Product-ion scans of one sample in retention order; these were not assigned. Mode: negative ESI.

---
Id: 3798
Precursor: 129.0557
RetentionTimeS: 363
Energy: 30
peak_list:
  66.7972: 927
  72.7140: 955
  113.6220: 999

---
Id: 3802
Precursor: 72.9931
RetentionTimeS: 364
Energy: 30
peak_list:
  58.3808: 145
  72.9931: 999

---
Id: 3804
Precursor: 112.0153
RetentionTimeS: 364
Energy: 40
peak_list:
  68.0015: 999
  112.0155: 837

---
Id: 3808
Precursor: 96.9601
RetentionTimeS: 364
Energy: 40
peak_list:
  78.9591: 388
  96.9602: 999

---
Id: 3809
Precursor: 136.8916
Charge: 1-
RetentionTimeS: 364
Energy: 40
peak_list:
  93.0351: 70
  121.9383: 49
  136.8919: 999

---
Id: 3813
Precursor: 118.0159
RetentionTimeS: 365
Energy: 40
peak_list:
  64.0067: 72
  66.0100: 54
  74.0249: 43
  90.0100: 406
  100.9261: 240
  115.8594: 48
  118.0160: 999

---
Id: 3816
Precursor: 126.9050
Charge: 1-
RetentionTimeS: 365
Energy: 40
peak_list:
  59.0137: 39
  63.1534: 25
  97.1064: 27
  105.7797: 26
  126.9050: 999

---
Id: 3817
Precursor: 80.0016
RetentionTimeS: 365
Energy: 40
peak_list:
  79.9577: 40
  80.0017: 999

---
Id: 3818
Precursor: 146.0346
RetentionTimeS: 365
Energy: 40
peak_list:
  61.9884: 999
  66.0098: 193
  118.0162: 43
  119.0238: 35
  146.0361: 127

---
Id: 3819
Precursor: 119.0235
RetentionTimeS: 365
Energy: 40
peak_list:
  61.9887: 130
  66.0099: 734
  76.8898: 67
  76.9702: 999
  92.0133: 135
  93.0210: 302
  94.9808: 172
  95.9525: 91
  101.0063: 120
  101.9240: 89

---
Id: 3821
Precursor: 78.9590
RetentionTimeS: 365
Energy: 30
peak_list:
  50.6257: 62
  57.8897: 74
  62.0198: 62
  78.9591: 999

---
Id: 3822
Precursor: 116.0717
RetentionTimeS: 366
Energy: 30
peak_list:
  99.9261: 517
  116.0716: 999

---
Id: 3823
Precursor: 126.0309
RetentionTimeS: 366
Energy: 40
peak_list:
  55.0303: 283
  65.3927: 189
  76.7215: 200
  126.0308: 999

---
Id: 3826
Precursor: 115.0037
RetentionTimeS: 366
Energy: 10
peak_list:
  71.0140: 999
  115.0040: 533

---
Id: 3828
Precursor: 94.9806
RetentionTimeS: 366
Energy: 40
peak_list:
  76.9702: 999
  94.9807: 642

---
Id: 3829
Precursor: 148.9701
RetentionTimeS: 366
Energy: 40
peak_list:
  61.9885: 999
  63.9926: 874
  84.0990: 178
  134.0240: 158

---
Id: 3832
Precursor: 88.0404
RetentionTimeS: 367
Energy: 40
peak_list:
  53.8335: 37
  60.9804: 42
  83.4181: 41
  88.0404: 999

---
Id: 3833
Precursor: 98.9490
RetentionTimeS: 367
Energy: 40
peak_list:
  59.0138: 440
  71.0344: 46
  87.9021: 60
  98.9492: 999

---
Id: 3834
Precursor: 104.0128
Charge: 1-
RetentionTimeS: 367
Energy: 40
peak_list:
  63.8132: 61
  104.0129: 999

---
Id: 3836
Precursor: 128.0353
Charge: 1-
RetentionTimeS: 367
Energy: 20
peak_list:
  57.9341: 20
  60.1414: 23
  106.3822: 20
  128.0355: 999

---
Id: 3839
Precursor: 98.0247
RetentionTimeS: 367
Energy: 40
peak_list:
  53.9908: 121
  59.5865: 127
  66.6147: 125
  68.3032: 124
  89.2393: 140
  98.0247: 999

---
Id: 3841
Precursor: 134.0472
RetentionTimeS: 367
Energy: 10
peak_list:
  66.0100: 13
  134.0474: 999

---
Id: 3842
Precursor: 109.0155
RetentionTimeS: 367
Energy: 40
peak_list:
  51.6509: 95
  51.6573: 84
  58.1124: 84
  66.0099: 155
  80.4368: 92
  109.0158: 999

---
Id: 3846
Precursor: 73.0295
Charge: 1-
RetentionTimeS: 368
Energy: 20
peak_list:
  71.1258: 999

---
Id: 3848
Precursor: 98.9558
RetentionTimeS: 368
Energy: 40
peak_list:
  59.0139: 999
  65.0558: 80
  98.9563: 700

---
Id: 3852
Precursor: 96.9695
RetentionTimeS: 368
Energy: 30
peak_list:
  54.9741: 107
  78.9592: 999
  78.9649: 192
  79.9570: 189
  93.0122: 122

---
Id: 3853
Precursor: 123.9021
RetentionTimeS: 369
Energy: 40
peak_list:
  87.9642: 117
  94.2123: 110
  123.9023: 999

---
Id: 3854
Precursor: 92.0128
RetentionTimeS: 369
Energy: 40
peak_list:
  53.6591: 213
  59.6783: 197
  61.4057: 188
  65.0147: 887
  66.0099: 999
  80.7174: 233

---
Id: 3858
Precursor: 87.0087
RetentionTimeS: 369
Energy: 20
peak_list:
  79.4677: 343
  87.0090: 999

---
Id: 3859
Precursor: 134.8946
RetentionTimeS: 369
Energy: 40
peak_list:
  66.0099: 284
  92.0255: 62
  93.0209: 121
  99.9260: 38
  108.0317: 181
  111.8584: 19
  134.8949: 999

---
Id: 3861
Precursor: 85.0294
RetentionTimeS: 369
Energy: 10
peak_list:
  57.9935: 455
  85.0295: 999

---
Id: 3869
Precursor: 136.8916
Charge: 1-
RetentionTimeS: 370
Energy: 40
peak_list:
  74.6083: 39
  132.7302: 41
  136.8920: 999

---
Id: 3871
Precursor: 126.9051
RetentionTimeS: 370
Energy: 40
peak_list:
  59.0138: 31
  81.9589: 23
  126.9052: 999

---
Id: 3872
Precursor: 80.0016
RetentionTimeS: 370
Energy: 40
peak_list:
  77.8089: 29
  80.0016: 999

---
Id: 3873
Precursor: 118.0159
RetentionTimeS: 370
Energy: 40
peak_list:
  66.0100: 111
  74.0246: 66
  90.0097: 362
  100.9260: 250
  118.0158: 999

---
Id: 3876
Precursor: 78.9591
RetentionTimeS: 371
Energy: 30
peak_list:
  53.0015: 90
  78.9591: 999

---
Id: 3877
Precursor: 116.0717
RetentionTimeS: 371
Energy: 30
peak_list:
  99.9264: 425
  116.0718: 999

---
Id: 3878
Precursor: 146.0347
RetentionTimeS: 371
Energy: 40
peak_list:
  61.9884: 999
  66.0098: 182
  118.0165: 51
  119.0241: 41
  146.0361: 143

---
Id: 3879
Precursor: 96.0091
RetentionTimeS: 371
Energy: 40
peak_list:
  50.4493: 187
  78.9586: 241
  90.1630: 242
  96.0092: 999

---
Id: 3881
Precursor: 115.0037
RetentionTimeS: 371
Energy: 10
peak_list:
  71.0139: 999
  115.0038: 531

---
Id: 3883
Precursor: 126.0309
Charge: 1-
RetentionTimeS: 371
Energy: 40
peak_list:
  55.0305: 248
  74.9294: 211
  126.0312: 999

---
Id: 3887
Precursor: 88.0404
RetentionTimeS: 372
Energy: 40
peak_list:
  88.0405: 999

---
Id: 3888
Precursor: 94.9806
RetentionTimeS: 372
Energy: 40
peak_list:
  76.9701: 999
  79.0499: 74
  94.9807: 831

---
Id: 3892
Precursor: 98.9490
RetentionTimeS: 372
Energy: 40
peak_list:
  59.0138: 515
  69.0207: 48
  98.9491: 999

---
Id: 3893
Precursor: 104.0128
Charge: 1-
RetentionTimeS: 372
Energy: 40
peak_list:
  56.9593: 55
  58.9458: 66
  59.0109: 59
  63.9553: 51
  64.0646: 54
  67.9891: 56
  73.0020: 57
  83.1144: 54
  83.9576: 51
  85.0952: 50
  88.0575: 49
  89.0299: 56
  96.9031: 59
  104.0130: 999

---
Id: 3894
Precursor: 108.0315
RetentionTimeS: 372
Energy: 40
peak_list:
  66.0100: 865
  84.9905: 208
  101.1642: 196
  103.5030: 183
  108.0322: 999

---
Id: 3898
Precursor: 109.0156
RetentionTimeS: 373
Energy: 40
peak_list:
  53.9329: 70
  60.0459: 71
  66.0101: 69
  99.0506: 62
  109.0156: 999

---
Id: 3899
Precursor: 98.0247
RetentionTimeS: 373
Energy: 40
peak_list:
  65.4162: 101
  71.7592: 106
  74.9396: 94
  88.8499: 102
  92.6786: 110
  98.0248: 999

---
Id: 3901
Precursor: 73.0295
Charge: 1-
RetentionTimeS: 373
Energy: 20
peak_list:
  56.5715: 999

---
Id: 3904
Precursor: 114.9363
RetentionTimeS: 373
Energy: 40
peak_list:
  59.9095: 65
  70.0791: 70
  71.0141: 215
  97.9316: 117
  114.9351: 999

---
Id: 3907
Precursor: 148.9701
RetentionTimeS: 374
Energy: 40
peak_list:
  61.9883: 999
  63.0528: 142
  63.9925: 959
  66.0100: 206
  113.1401: 120
  134.0235: 203

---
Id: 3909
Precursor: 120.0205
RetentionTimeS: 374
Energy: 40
peak_list:
  61.9885: 214
  66.0098: 133
  93.0208: 999

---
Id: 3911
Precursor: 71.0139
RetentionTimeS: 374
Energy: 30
peak_list:
  71.0140: 999

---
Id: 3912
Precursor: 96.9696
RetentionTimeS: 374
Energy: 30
peak_list:
  52.9871: 186
  78.9592: 999
  96.9695: 754

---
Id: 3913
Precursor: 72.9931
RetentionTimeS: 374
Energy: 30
peak_list:
  72.9931: 215
  73.0295: 999

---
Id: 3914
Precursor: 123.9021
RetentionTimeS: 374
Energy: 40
peak_list:
  52.0565: 89
  71.0850: 98
  79.9577: 178
  85.1200: 105
  92.0448: 109
  109.9757: 104
  123.9024: 999

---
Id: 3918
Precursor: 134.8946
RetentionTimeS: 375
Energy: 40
peak_list:
  56.0496: 17
  66.0098: 280
  92.0257: 78
  93.0208: 148
  99.9259: 54
  108.0318: 173
  134.8947: 999

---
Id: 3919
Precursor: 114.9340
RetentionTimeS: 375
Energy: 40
peak_list:
  66.9483: 74
  71.0142: 194
  97.9316: 159
  114.9351: 999

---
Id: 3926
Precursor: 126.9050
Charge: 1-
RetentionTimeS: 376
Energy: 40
peak_list:
  76.1601: 26
  76.8064: 24
  101.7556: 28
  121.2406: 26
  126.9052: 999

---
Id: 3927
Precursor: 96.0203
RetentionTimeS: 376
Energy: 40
peak_list:
  58.0900: 22
  96.0205: 999

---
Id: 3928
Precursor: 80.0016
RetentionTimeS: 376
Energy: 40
peak_list:
  53.9289: 27
  60.3041: 30
  63.1882: 29
  73.3545: 27
  80.0017: 999

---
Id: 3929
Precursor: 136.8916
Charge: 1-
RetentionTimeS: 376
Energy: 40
peak_list:
  51.9412: 59
  66.0099: 81
  136.8918: 999

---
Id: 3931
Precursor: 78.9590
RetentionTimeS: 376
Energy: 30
peak_list:
  53.7757: 83
  64.7538: 91
  69.1885: 97
  72.8677: 96
  78.9592: 999

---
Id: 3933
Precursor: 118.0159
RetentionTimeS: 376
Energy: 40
peak_list:
  66.0100: 107
  90.0098: 396
  100.9263: 196
  118.0160: 999

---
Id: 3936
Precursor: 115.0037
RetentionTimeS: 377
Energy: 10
peak_list:
  71.0141: 999
  115.0037: 713

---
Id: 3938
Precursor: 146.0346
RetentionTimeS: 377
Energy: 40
peak_list:
  61.9884: 999
  66.0098: 166
  118.0162: 35
  119.0239: 44
  146.0360: 151

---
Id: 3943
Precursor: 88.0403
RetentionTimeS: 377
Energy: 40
peak_list:
  59.4271: 43
  88.0405: 999

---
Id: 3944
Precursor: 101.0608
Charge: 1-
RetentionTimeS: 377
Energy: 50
peak_list:
  53.1078: 272
  61.9885: 999
  62.7638: 227
  67.0865: 215

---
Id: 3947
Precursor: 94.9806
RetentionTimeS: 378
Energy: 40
peak_list:
  62.7971: 100
  76.9703: 999
  94.9809: 761

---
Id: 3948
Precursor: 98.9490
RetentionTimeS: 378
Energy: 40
peak_list:
  59.0139: 601
  98.9492: 999

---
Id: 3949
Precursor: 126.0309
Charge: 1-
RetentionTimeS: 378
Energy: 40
peak_list:
  56.8277: 243
  67.8537: 226
  126.0307: 999

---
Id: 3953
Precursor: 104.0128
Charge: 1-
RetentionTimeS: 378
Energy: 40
peak_list:
  50.8743: 62
  52.5468: 52
  59.1436: 62
  104.0130: 999

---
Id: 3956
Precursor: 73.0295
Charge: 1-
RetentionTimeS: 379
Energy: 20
peak_list:
  51.0649: 937
  67.3094: 999

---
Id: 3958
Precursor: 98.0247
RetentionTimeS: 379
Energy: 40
peak_list:
  68.9277: 88
  68.9870: 97
  98.0248: 999

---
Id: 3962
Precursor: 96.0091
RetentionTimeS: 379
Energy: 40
peak_list:
  77.9697: 180
  96.0093: 999

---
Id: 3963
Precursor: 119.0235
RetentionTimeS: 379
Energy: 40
peak_list:
  61.9884: 199
  66.0098: 828
  76.9702: 999
  92.0131: 152
  93.0210: 208
  94.9809: 240
  101.0066: 145

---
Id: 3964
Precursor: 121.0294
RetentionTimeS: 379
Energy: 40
peak_list:
  65.0147: 179
  93.0209: 324
  94.0178: 176
  94.0245: 429
  121.0286: 999

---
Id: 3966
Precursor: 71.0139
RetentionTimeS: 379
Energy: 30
peak_list:
  63.0237: 204
  71.0138: 999

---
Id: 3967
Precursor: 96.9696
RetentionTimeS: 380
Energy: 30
peak_list:
  78.9593: 999
  83.8998: 126
  96.9697: 606

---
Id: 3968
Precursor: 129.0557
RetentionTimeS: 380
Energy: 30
peak_list:
  54.9858: 933
  69.0091: 999
  98.8744: 994
  129.0578: 975

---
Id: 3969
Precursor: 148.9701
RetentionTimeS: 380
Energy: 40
peak_list:
  61.9884: 946
  63.9927: 999
  82.9068: 166
  134.0241: 276

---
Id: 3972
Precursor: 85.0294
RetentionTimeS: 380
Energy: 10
peak_list:
  57.9934: 585
  85.0296: 999

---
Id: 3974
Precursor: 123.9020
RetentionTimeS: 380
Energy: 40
peak_list:
  68.1910: 101
  72.3506: 91
  97.6235: 96
  116.4426: 102
  118.7603: 93
  123.9022: 999

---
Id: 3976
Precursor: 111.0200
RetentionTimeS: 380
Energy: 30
peak_list:
  70.1156: 78
  97.6450: 107
  98.4018: 91
  111.0203: 999

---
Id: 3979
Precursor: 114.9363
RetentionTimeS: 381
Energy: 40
peak_list:
  71.0140: 185
  92.9574: 79
  97.9313: 164
  114.9353: 999

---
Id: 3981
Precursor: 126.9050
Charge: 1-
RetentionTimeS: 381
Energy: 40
peak_list:
  51.3875: 27
  58.1108: 25
  126.9052: 999

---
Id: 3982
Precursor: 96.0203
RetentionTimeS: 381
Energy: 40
peak_list:
  87.4498: 28
  96.0204: 999

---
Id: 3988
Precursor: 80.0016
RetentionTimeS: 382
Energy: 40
peak_list:
  61.3106: 25
  64.3115: 24
  67.5482: 26
  68.4414: 27
  80.0017: 999

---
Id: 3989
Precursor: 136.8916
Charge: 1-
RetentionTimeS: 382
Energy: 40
peak_list:
  66.0100: 82
  100.0701: 56
  136.8918: 999

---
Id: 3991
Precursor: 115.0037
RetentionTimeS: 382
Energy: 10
peak_list:
  71.0140: 999
  115.0040: 493

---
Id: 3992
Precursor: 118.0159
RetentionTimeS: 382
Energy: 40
peak_list:
  50.9929: 58
  57.0394: 44
  66.0099: 75
  90.0099: 398
  100.9261: 219
  118.0158: 999

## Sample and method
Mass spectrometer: Thermo Orbitrap Exploris 120
Preparation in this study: 25 mg colon homogenized in 80% methanol, extracted at -20°C, dried, reconstituted; HILIC (Atlantis BEH Z-HILIC) LC-MS on Orbitrap Exploris 120, negative ESI, m/z 70-1050; pooled QC.
Method: QC scan range m/z 70-160
Run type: pooled QC
Sample: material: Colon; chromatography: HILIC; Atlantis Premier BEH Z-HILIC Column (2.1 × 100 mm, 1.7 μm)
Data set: Untargeted metabolomics of the colon tissues from TIGARf/f mice and TIGARf/fVil1-Cre mice
Repository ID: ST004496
